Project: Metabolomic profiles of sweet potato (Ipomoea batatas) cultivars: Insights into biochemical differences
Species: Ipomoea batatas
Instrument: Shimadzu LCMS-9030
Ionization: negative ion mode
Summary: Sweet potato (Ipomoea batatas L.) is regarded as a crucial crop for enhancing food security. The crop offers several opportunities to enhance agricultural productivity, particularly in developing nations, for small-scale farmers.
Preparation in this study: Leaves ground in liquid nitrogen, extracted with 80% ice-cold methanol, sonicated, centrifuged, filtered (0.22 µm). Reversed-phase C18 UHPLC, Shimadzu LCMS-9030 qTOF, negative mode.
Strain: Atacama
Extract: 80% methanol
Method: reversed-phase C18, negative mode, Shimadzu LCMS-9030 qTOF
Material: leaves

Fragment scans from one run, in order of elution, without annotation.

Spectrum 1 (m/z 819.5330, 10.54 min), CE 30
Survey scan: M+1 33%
277.2193:999

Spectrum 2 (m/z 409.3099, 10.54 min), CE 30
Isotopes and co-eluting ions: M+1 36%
335.2377:93 409.3108:999

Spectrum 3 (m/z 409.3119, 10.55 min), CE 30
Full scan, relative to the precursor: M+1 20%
335.2451:52 409.3129:999

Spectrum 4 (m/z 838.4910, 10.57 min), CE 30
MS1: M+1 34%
838.4859:999

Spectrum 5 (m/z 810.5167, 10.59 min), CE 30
778.5347:999

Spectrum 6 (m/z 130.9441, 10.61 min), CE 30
100.9338:999

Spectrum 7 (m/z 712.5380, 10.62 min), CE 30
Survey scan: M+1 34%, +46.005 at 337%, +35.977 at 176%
532.4740:999

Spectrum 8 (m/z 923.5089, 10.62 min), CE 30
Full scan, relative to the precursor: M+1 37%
923.5121:999

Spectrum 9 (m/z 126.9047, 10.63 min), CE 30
126.9051:999

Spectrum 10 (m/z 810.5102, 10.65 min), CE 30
810.5457:999

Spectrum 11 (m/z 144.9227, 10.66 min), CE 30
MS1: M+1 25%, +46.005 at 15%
100.9338:999

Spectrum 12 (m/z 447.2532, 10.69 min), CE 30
279.2340:999
